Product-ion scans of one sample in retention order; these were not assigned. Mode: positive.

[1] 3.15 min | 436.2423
Mass, Rel. Int.
84.079, 2286
86.094, 8296
129.099, 10000
147.072, 3293
175.115, 5884
183.108, 4270
200.135, 2444
226.149, 3618
244.086, 4727
244.123, 6514

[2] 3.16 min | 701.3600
Mass, Rel. Int.
185.159, 6621
213.153, 6938
244.085, 10000
246.137, 3633
327.192, 7007
359.109, 5254
456.230, 4463
472.189, 3691
571.256, 3193
701.360, 6646

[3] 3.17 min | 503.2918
Mass, Rel. Int.
70.063, 1150
129.098, 1711
130.045, 1263
147.072, 4551
208.101, 1443
227.095, 1166
244.121, 10000
245.124, 1403
408.248, 1041
436.243, 1421

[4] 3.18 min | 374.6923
Mass, Rel. Int.
70.063, 4490
84.078, 1671
116.067, 3828
120.076, 2981
129.098, 10000
136.071, 4761
196.138, 1807
197.122, 1803
217.127, 3628
226.148, 5391

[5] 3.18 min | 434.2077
Mass, Rel. Int.
70.063, 2954
84.078, 2260
110.067, 10000
120.077, 1599
129.098, 8916
166.056, 1448
176.113, 2576
226.111, 2034
263.131, 8003
264.133, 1392

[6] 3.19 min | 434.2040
Mass, Rel. Int.
70.062, 3132
84.078, 2505
110.067, 10000
120.076, 1562
129.097, 9277
166.054, 1583
176.111, 2739
226.109, 1993
263.128, 7983
264.131, 1401

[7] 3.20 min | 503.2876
Mass, Rel. Int.
70.062, 1368
129.097, 1935
130.044, 1490
147.070, 4797
208.099, 1561
227.094, 1577
244.119, 10000
245.122, 1448
408.244, 1040
436.239, 1530

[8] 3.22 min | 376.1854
Mass, Rel. Int.
70.062, 2598
84.041, 5063
84.077, 2166
86.093, 4631
110.066, 10000
120.075, 2703
129.097, 7891
176.111, 2605
197.120, 4534
263.128, 6255

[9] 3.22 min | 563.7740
Mass, Rel. Int.
86.093, 1798
101.066, 1396
110.066, 2489
129.096, 2375
197.120, 2720
215.130, 6812
263.127, 10000
264.131, 1718
400.180, 1517
563.774, 1953

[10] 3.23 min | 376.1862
Mass, Rel. Int.
70.062, 2908
84.041, 5146
84.077, 2222
86.093, 4822
110.066, 10000
120.075, 6509
129.097, 9048
176.111, 2595
197.120, 4453
263.128, 6211

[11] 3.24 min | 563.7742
Mass, Rel. Int.
86.093, 1754
101.066, 1381
110.066, 2524
129.096, 3035
197.120, 2683
215.130, 6709
263.128, 10000
264.131, 1725
400.181, 1466
563.774, 1992

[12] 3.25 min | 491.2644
Mass, Rel. Int.
86.093, 1554
116.065, 4065
136.070, 10000
137.073, 975
185.157, 6128
186.160, 842
213.151, 3486
214.154, 509
279.122, 4128
280.125, 813

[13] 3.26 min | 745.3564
Mass, Rel. Int.
155.075, 1688
183.141, 1927
230.104, 10000
231.106, 1362
240.161, 2120
341.204, 1449
488.266, 4170
498.250, 1405
516.260, 4104
745.357, 4700

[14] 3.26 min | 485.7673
Mass, Rel. Int.
72.078, 3381
86.093, 8730
175.112, 6890
185.157, 10000
200.131, 2903
213.151, 2603
216.089, 3567
228.126, 2981
244.083, 8491
358.121, 3770

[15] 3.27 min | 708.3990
Mass, Rel. Int.
213.114, 7676
296.184, 1664
298.163, 5503
369.234, 1593
397.228, 9390
398.231, 2246
468.298, 1654
496.292, 10000
497.295, 2866
708.399, 2446

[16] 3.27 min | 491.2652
Mass, Rel. Int.
70.062, 1035
86.093, 2006
116.066, 4333
120.075, 989
136.070, 10000
137.073, 918
185.157, 6123
213.151, 2988
217.125, 1318
279.122, 3835

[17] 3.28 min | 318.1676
Mass, Rel. Int.
86.093, 2302
130.060, 458
132.076, 422
144.074, 789
146.054, 3926
159.085, 1467
170.052, 418
188.063, 10000
189.066, 787
205.088, 919

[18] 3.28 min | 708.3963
Mass, Rel. Int.
213.113, 8418
296.183, 1934
298.162, 6362
369.233, 1835
397.226, 10000
398.229, 2386
468.296, 1748
496.290, 9985
497.293, 2878
708.397, 2332

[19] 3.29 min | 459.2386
Mass, Rel. Int.
70.062, 1841
98.055, 643
126.049, 908
169.126, 3408
195.104, 479
197.119, 2228
263.127, 10000
264.130, 1715
360.175, 8125
361.178, 1873

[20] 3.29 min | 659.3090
Mass, Rel. Int.
70.062, 450
217.123, 2122
245.103, 10000
246.106, 1283
268.153, 1094
387.221, 437
392.164, 671
415.215, 440
489.212, 2125
490.215, 601

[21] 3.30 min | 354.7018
Mass, Rel. Int.
70.062, 6357
72.078, 2314
116.065, 3320
169.126, 6201
171.105, 8857
197.119, 6895
199.098, 10000
213.113, 5508
296.184, 2250
298.163, 8750

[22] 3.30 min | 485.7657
Mass, Rel. Int.
70.062, 2981
116.065, 10000
120.075, 7178
129.095, 3345
169.126, 3203
197.120, 2190
226.145, 6001
227.092, 6880
373.206, 2395
389.199, 2321

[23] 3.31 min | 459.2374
Mass, Rel. Int.
70.062, 2242
98.055, 751
126.049, 974
169.125, 3232
195.103, 480
197.119, 2003
263.126, 10000
264.129, 1733
360.174, 7158
361.177, 1685

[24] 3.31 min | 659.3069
Mass, Rel. Int.
70.062, 501
171.104, 413
217.123, 2129
245.102, 10000
246.105, 1248
268.152, 1052
387.220, 422
392.163, 673
489.210, 1965
490.213, 544

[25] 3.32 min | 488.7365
Mass, Rel. Int.
70.062, 2479
116.065, 10000
120.075, 7207
129.096, 3091
169.125, 2001
226.144, 5195
227.091, 5625
326.155, 1862
373.205, 2100
389.199, 2181

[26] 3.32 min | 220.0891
Mass, Rel. Int.
61.009, 717
87.022, 425
96.077, 1031
102.050, 1637
104.047, 6948
126.085, 3113
133.025, 10000
134.029, 578
150.051, 4617
172.088, 1691

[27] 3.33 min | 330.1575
Mass, Rel. Int.
70.062, 10000
72.077, 2532
84.040, 1449
120.075, 5366
141.096, 3174
143.111, 3416
169.089, 1871
171.104, 3506
217.123, 5947
245.101, 4971

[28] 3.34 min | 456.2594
Mass, Rel. Int.
70.062, 2188
86.092, 1278
155.110, 1615
169.125, 2710
183.104, 1312
197.119, 1626
200.130, 10000
228.123, 2795
263.126, 9365
360.174, 6509

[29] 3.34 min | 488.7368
Mass, Rel. Int.
70.062, 3259
116.065, 10000
120.075, 7495
129.096, 4277
169.125, 2081
226.144, 5376
227.091, 5396
263.126, 2812
373.206, 1998
389.200, 2189

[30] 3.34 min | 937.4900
Mass, Rel. Int.
213.113, 2568
296.183, 1605
331.145, 1156
395.246, 1775
626.320, 2773
707.374, 3020
708.374, 1583
725.384, 10000
726.387, 4109
937.490, 3047

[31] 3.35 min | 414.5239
Mass, Rel. Int.
70.062, 2705
84.040, 3838
86.092, 4470
110.066, 10000
129.096, 7163
136.032, 2571
176.110, 2549
181.052, 3977
217.071, 4585
263.126, 9937

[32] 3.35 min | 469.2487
Mass, Rel. Int.
70.062, 1915
116.065, 2700
169.125, 3318
197.119, 3889
213.113, 10000
214.116, 1570
230.102, 2944
296.182, 1901
298.162, 1140
331.144, 1207

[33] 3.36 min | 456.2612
Mass, Rel. Int.
70.062, 1665
86.093, 1510
116.065, 1348
155.111, 1710
169.126, 2057
183.105, 1394
200.131, 10000
228.124, 2549
263.127, 7017
360.176, 4893

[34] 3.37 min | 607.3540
Mass, Rel. Int.
169.126, 2917
197.120, 7095
198.123, 798
213.114, 10000
214.117, 1152
296.184, 8833
297.187, 1550
367.254, 1207
395.248, 3213
396.251, 732

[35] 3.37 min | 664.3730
Mass, Rel. Int.
129.096, 3901
337.172, 2007
408.242, 3901
436.236, 7734
437.239, 1970
450.251, 1897
521.321, 2781
549.315, 10000
550.318, 3247
664.373, 5737

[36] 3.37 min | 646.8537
Mass, Rel. Int.
70.062, 490
147.070, 2289
173.121, 1012
201.115, 750
226.145, 1417
227.092, 616
244.118, 10000
245.121, 1283
438.288, 427
634.401, 708

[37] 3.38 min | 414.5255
Mass, Rel. Int.
70.062, 3250
84.040, 4861
86.093, 3997
102.050, 2698
110.066, 9385
120.075, 5430
129.097, 10000
181.052, 2668
217.072, 3730
263.128, 7412

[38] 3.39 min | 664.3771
Mass, Rel. Int.
129.097, 4180
337.174, 2188
408.245, 4497
436.238, 8306
437.241, 2115
450.253, 2108
521.324, 2969
549.318, 10000
550.321, 3203
664.377, 5410

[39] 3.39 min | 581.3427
Mass, Rel. Int.
155.076, 2003
169.127, 8550
197.121, 10000
198.124, 1217
215.131, 7109
272.150, 4802
310.201, 2133
367.220, 1818
385.229, 1804
581.343, 4927

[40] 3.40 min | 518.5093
Mass, Rel. Int.
70.063, 5854
110.067, 2808
120.076, 2461
129.097, 6665
136.070, 4324
169.127, 4568
226.146, 6685
231.115, 2993
263.129, 10000
266.151, 2830

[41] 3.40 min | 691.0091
Mass, Rel. Int.
70.063, 1013
129.097, 918
169.127, 1145
226.146, 1757
263.129, 7119
264.132, 1312
670.348, 1124
687.374, 10000
688.377, 6201
689.381, 1171

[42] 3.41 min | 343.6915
Mass, Rel. Int.
70.063, 5713
112.083, 3105
127.082, 1925
155.077, 2465
169.103, 5376
186.129, 3481
197.097, 3066
214.123, 10000
217.126, 1573
229.147, 3176

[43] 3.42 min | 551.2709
Mass, Rel. Int.
70.063, 3940
129.098, 4412
136.071, 2764
158.095, 5630
169.128, 2651
203.114, 10000
226.147, 5439
231.113, 2756
263.130, 8799
266.152, 2119

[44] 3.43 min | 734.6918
Mass, Rel. Int.
129.098, 1361
158.095, 1301
203.114, 4229
226.147, 2783
227.095, 1589
231.111, 1160
263.130, 10000
264.133, 1863
489.220, 1168
490.224, 1517

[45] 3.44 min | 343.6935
Mass, Rel. Int.
70.064, 6719
112.084, 3677
127.083, 2170
155.078, 2539
169.104, 5649
186.130, 3823
197.098, 2947
214.124, 10000
217.128, 1666
229.148, 2815

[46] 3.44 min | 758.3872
Mass, Rel. Int.
199.138, 1315
217.127, 1719
245.107, 10000
246.110, 1499
392.171, 1078
489.221, 5273
490.224, 1532
514.288, 1189
560.256, 1949
758.388, 2474

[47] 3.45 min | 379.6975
Mass, Rel. Int.
70.064, 5737
72.079, 2764
120.077, 4717
141.098, 3638
169.093, 3877
171.144, 8057
199.139, 7104
217.127, 5269
245.107, 10000
270.174, 1840

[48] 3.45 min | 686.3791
Mass, Rel. Int.
157.104, 293
169.104, 255
197.098, 407
229.148, 898
413.218, 424
573.298, 806
574.301, 266
669.353, 1012
670.356, 385
686.379, 10000

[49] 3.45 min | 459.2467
Mass, Rel. Int.
70.063, 2903
129.098, 1450
157.093, 1427
169.129, 3394
197.123, 1995
205.094, 1497
263.132, 10000
264.134, 1720
360.182, 7100
361.184, 1628

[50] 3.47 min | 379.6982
Mass, Rel. Int.
70.064, 5879
72.079, 3047
120.077, 5264
141.099, 3799
169.093, 4026
171.145, 8447
199.139, 7197
217.128, 5747
245.108, 10000
270.174, 1912

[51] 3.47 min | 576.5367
Mass, Rel. Int.
70.063, 3552
129.099, 3457
157.093, 4487
169.129, 2725
203.116, 2937
205.095, 6279
226.149, 4875
231.115, 2554
233.090, 4255
263.132, 10000

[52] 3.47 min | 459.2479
Mass, Rel. Int.
70.064, 4626
120.077, 2576
129.098, 3352
136.072, 2761
157.094, 2371
169.130, 3596
205.095, 2385
226.150, 2922
263.132, 10000
360.182, 5967

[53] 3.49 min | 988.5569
Mass, Rel. Int.
244.122, 1113
436.243, 623
440.238, 787
521.330, 309
549.324, 1604
550.327, 471
717.446, 328
745.440, 2053
746.443, 880
988.557, 10000

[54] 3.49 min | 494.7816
Mass, Rel. Int.
70.063, 1732
129.098, 3381
130.046, 1636
147.072, 5039
181.092, 1283
227.097, 1313
244.123, 10000
245.125, 1384
408.249, 2428
436.244, 3574

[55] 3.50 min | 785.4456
Mass, Rel. Int.
229.149, 461
239.144, 304
256.170, 214
296.164, 127
313.189, 85
512.283, 201
540.278, 163
672.365, 439
673.368, 165
785.446, 10000

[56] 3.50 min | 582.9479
Mass, Rel. Int.
70.064, 2355
110.068, 4006
129.099, 2365
169.129, 2607
197.123, 1414
226.149, 2739
263.132, 10000
264.135, 1871
266.154, 1869
395.193, 1393

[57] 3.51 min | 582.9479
Mass, Rel. Int.
70.064, 2480
110.068, 4126
129.099, 2323
169.129, 2603
197.123, 1416
226.149, 2849
263.132, 10000
264.135, 1741
266.154, 1914
395.193, 1482

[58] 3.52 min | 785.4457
Mass, Rel. Int.
229.148, 495
239.144, 303
256.170, 218
296.164, 141
313.190, 93
512.284, 220
540.279, 164
672.365, 456
673.368, 174
785.446, 10000

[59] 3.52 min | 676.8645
Mass, Rel. Int.
70.064, 1164
169.129, 10000
197.123, 4248
229.149, 2115
328.215, 8394
329.218, 1653
338.126, 5684
409.198, 3162
437.192, 3069
672.365, 1206

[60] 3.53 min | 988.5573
Mass, Rel. Int.
244.123, 1313
436.244, 688
440.239, 886
521.331, 329
549.325, 1722
550.328, 538
717.447, 296
745.441, 1976
746.445, 836
988.558, 10000

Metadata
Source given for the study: food metagenome
MS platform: maXis
Preparation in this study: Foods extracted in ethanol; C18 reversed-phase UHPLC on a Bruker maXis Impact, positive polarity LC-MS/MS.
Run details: method: C18 RP-UHPLC, positive mode, maXis Impact; dose: 1x dilution; material: food; extract: ethanol
Study: FOOD Project - Plate 1
MassIVE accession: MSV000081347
